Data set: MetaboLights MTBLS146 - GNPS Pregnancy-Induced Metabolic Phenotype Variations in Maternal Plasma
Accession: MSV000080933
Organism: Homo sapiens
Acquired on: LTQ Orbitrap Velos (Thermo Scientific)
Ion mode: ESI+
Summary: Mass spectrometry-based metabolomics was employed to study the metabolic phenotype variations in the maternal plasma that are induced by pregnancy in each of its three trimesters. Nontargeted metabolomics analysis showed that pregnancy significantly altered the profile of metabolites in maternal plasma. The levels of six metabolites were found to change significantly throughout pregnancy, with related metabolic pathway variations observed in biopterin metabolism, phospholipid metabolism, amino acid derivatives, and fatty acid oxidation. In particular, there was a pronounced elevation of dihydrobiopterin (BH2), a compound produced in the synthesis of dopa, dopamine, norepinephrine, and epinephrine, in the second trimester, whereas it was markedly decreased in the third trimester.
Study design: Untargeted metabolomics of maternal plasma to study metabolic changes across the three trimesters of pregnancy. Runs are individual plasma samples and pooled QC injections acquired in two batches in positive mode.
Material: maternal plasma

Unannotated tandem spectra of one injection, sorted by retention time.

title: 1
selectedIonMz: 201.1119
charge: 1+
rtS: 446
mz: [111.079, 119.111, 129.059, 141.128, 145.082, 147.079, 153.101, 155.014, 157.002, 158.041, 159.117, 165.182, 169.008, 173.078, 183.088]
ab: [31, 1, 99, 1, 2, 7, 2, 4, 7, 1, 2, 3, 8, 4, 100]

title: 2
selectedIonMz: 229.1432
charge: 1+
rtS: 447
mz: [83.100, 88.104, 101.114, 102.116, 111.063, 117.076, 129.099, 142.090, 147.075, 169.089, 173.186, 182.984, 185.159, 187.140, 193.129, 197.043, 199.066, 201.103, 211.107, 211.777]
ab: [4, 4, 2, 1, 7, 1, 34, 1, 42, 1, 1, 2, 2, 3, 13, 2, 1, 2, 100, 4]

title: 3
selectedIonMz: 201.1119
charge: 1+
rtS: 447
mz: [101.068, 111.085, 129.073, 145.182, 147.087, 153.082, 155.115, 157.004, 159.172, 165.132, 169.020, 173.091, 183.085]
ab: [4, 27, 97, 2, 7, 2, 4, 6, 2, 2, 8, 3, 100]

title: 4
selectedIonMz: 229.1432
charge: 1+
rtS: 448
mz: [83.113, 111.104, 117.093, 129.078, 141.121, 142.126, 147.054, 183.070, 185.057, 186.050, 187.066, 193.115, 197.043, 201.045, 210.058, 211.116]
ab: [4, 6, 1, 31, 4, 2, 36, 1, 2, 1, 2, 11, 3, 2, 1, 100]

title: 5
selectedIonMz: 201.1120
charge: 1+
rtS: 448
mz: [101.109, 111.079, 129.080, 141.093, 147.032, 153.073, 155.061, 156.099, 157.095, 158.069, 165.167, 168.979, 173.074, 183.094]
ab: [4, 30, 100, 1, 7, 2, 4, 1, 6, 1, 3, 7, 3, 97]

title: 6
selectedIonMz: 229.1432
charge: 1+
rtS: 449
mz: [71.084, 111.150, 129.106, 141.144, 142.137, 147.103, 183.171, 185.173, 186.160, 187.121, 193.166, 197.069, 199.087, 201.106, 211.146, 211.781]
ab: [1, 6, 37, 5, 2, 43, 2, 2, 1, 2, 12, 3, 1, 2, 100, 3]

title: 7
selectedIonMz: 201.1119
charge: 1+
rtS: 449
mz: [101.077, 111.096, 129.128, 147.100, 153.151, 155.106, 156.110, 157.009, 158.004, 159.207, 165.130, 169.052, 171.138, 173.120, 183.129, 184.094]
ab: [4, 31, 99, 7, 2, 4, 1, 6, 1, 2, 3, 10, 1, 2, 100, 1]

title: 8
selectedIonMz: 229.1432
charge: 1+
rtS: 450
mz: [71.053, 88.107, 111.091, 129.069, 141.186, 142.176, 147.057, 183.046, 185.103, 186.168, 187.165, 193.111, 196.932, 201.080, 211.131, 211.801]
ab: [2, 5, 6, 32, 5, 2, 39, 3, 2, 1, 3, 12, 3, 2, 100, 4]

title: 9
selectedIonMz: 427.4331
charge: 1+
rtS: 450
mz: [338.810, 339.743, 357.436, 394.479, 395.458, 396.069, 413.366]
ab: [4, 100, 10, 11, 69, 39, 10]

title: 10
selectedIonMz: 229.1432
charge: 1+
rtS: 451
mz: [71.101, 88.085, 101.101, 102.090, 111.101, 129.069, 141.084, 142.082, 147.044, 182.995, 185.098, 187.100, 193.070, 197.078, 201.108, 211.115]
ab: [2, 3, 2, 2, 6, 29, 4, 1, 37, 1, 2, 2, 11, 3, 1, 100]

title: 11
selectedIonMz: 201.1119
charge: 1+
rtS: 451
mz: [70.102, 88.123, 101.111, 111.084, 119.160, 129.060, 145.116, 147.046, 153.134, 155.040, 156.990, 158.079, 159.122, 165.052, 168.996, 173.075, 183.049]
ab: [1, 4, 4, 29, 1, 94, 2, 6, 2, 4, 6, 1, 2, 3, 8, 3, 100]

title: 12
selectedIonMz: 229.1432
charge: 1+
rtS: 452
mz: [111.106, 129.113, 141.149, 142.115, 147.083, 183.055, 185.054, 186.141, 187.227, 193.160, 197.067, 201.107, 211.140, 212.027]
ab: [5, 31, 4, 1, 38, 2, 2, 2, 3, 12, 3, 2, 100, 1]

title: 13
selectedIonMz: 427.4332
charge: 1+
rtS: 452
mz: [340.042, 395.403, 396.126]
ab: [61, 100, 39]

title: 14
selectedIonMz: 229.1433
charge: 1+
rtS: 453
mz: [111.092, 129.065, 141.108, 142.123, 147.065, 169.088, 183.035, 185.152, 186.138, 187.138, 193.126, 197.047, 201.139, 211.155, 212.093]
ab: [5, 31, 5, 1, 38, 1, 2, 2, 1, 3, 12, 4, 2, 100, 1]

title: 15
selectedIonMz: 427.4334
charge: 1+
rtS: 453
mz: [339.717, 395.716, 413.419]
ab: [94, 100, 9]

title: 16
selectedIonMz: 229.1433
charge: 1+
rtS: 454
mz: [88.122, 111.122, 129.118, 141.114, 142.124, 147.115, 173.136, 183.174, 185.231, 193.139, 197.019, 201.077, 211.157]
ab: [4, 7, 34, 4, 1, 38, 1, 2, 1, 10, 3, 1, 100]

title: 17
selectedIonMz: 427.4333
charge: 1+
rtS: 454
mz: [338.777, 339.743, 357.428, 395.388, 395.993, 413.375]
ab: [4, 100, 10, 48, 58, 10]

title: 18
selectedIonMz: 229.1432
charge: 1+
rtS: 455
mz: [83.104, 88.115, 111.065, 117.063, 129.071, 141.078, 147.052, 183.089, 185.039, 186.071, 187.133, 193.089, 197.016, 201.073, 211.112, 211.995]
ab: [4, 3, 6, 1, 35, 3, 38, 2, 2, 1, 2, 12, 3, 2, 100, 2]

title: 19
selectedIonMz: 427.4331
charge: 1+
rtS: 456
mz: [339.727, 395.709, 413.406]
ab: [96, 100, 9]

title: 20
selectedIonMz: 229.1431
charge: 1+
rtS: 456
mz: [71.105, 83.112, 88.105, 101.097, 111.055, 129.061, 141.052, 142.158, 147.032, 182.995, 185.118, 186.094, 187.081, 193.109, 197.013, 201.038, 211.087, 212.145]
ab: [2, 5, 3, 3, 7, 31, 4, 2, 39, 1, 1, 1, 2, 11, 3, 2, 100, 1]

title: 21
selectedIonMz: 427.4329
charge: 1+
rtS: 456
mz: [339.680, 395.692, 413.375]
ab: [93, 100, 9]

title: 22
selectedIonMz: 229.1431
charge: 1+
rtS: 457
mz: [83.118, 88.118, 111.070, 117.072, 129.065, 141.102, 142.153, 147.061, 173.208, 183.043, 185.037, 187.195, 193.111, 197.096, 201.087, 211.115]
ab: [4, 3, 6, 1, 34, 4, 1, 39, 1, 2, 2, 2, 12, 4, 2, 100]

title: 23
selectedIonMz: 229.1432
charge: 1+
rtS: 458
mz: [71.098, 83.112, 88.091, 101.102, 102.105, 111.052, 117.151, 129.030, 141.065, 142.068, 147.055, 173.102, 183.071, 185.065, 186.123, 187.066, 193.090, 197.015, 201.148, 211.099, 212.143]
ab: [1, 5, 3, 3, 1, 6, 1, 34, 4, 1, 41, 1, 1, 2, 1, 2, 13, 3, 2, 100, 1]

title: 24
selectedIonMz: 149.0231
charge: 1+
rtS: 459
mz: [93.049, 105.069, 107.125, 116.991, 119.056, 121.055, 122.028, 131.079, 135.077]
ab: [4, 2, 9, 14, 4, 100, 1, 22, 1]

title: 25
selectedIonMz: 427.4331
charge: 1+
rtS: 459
mz: [339.724, 395.260, 396.003, 413.376]
ab: [100, 55, 61, 10]

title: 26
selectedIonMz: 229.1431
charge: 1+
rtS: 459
mz: [71.071, 83.111, 111.097, 129.064, 141.092, 142.114, 147.060, 183.046, 185.054, 187.118, 193.080, 197.050, 201.139, 211.133]
ab: [1, 4, 6, 34, 4, 1, 40, 2, 1, 3, 13, 4, 1, 100]

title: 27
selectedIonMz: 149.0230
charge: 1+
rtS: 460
mz: [93.111, 105.075, 107.113, 117.029, 119.051, 121.029, 121.994, 131.060, 135.054]
ab: [4, 2, 11, 18, 4, 100, 1, 20, 2]

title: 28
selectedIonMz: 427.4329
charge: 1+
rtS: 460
mz: [338.799, 339.702, 394.486, 396.107, 413.373, 414.304]
ab: [4, 100, 10, 30, 10, 1]

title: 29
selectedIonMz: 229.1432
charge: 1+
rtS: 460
mz: [101.127, 111.139, 129.091, 141.118, 142.128, 147.072, 183.059, 185.071, 186.148, 187.190, 193.139, 197.081, 201.188, 211.148]
ab: [2, 6, 34, 4, 1, 39, 2, 1, 1, 3, 12, 3, 1, 100]

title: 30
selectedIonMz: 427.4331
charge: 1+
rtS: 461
mz: [338.892, 339.791, 396.137, 413.408]
ab: [4, 100, 36, 11]

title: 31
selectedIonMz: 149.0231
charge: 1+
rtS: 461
mz: [79.096, 105.112, 116.993, 119.004, 121.043, 122.104, 131.070, 132.064, 135.011]
ab: [1, 2, 19, 6, 100, 1, 23, 1, 1]

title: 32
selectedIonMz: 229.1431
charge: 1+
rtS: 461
mz: [83.090, 88.065, 111.077, 129.070, 141.126, 142.158, 147.057, 183.023, 185.030, 186.178, 187.122, 193.088, 197.036, 199.130, 201.094, 211.087, 211.825]
ab: [5, 5, 6, 34, 5, 1, 40, 2, 2, 1, 2, 12, 3, 1, 1, 100, 4]

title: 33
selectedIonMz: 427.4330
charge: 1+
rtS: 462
mz: [271.273, 340.177, 381.295, 395.394, 396.004, 412.906]
ab: [2, 43, 1, 78, 100, 2]

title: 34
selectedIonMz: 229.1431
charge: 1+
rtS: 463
mz: [71.071, 88.124, 101.113, 111.114, 117.098, 129.081, 141.109, 147.069, 183.120, 185.083, 186.104, 187.150, 193.139, 197.064, 199.126, 201.070, 211.158, 212.033]
ab: [1, 4, 2, 5, 1, 32, 4, 41, 2, 2, 1, 3, 13, 4, 2, 2, 100, 1]

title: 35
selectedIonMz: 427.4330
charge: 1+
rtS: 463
mz: [338.749, 339.718, 395.415, 396.113, 413.434]
ab: [4, 100, 87, 31, 9]

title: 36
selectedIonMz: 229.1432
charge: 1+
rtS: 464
mz: [71.024, 111.081, 129.103, 141.116, 142.146, 147.047, 183.107, 185.147, 186.187, 187.174, 193.104, 197.045, 199.152, 201.159, 211.111, 212.060]
ab: [2, 6, 32, 3, 1, 39, 2, 2, 1, 2, 12, 4, 1, 2, 100, 2]

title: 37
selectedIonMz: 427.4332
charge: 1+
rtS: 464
mz: [271.334, 340.045, 393.332, 395.228, 396.009, 413.426, 414.180]
ab: [1, 84, 1, 96, 100, 17, 1]

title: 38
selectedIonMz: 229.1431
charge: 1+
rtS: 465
mz: [83.104, 88.101, 101.109, 111.153, 129.082, 141.122, 142.097, 147.052, 183.118, 185.021, 186.109, 187.203, 193.097, 197.033, 199.014, 200.202, 201.114, 211.123, 212.104]
ab: [4, 4, 3, 5, 33, 5, 1, 40, 2, 2, 1, 2, 12, 3, 1, 1, 2, 100, 1]

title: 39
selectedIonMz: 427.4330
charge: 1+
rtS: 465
mz: [271.186, 340.120, 358.221, 381.284, 396.187, 413.377, 414.034, 414.887]
ab: [3, 100, 1, 2, 87, 32, 2, 1]

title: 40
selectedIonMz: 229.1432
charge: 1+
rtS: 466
mz: [88.121, 111.070, 129.084, 141.083, 145.041, 147.064, 183.070, 185.119, 187.100, 193.116, 196.999, 199.149, 201.142, 211.137, 211.798]
ab: [4, 6, 32, 4, 1, 41, 2, 2, 2, 11, 3, 1, 2, 100, 2]
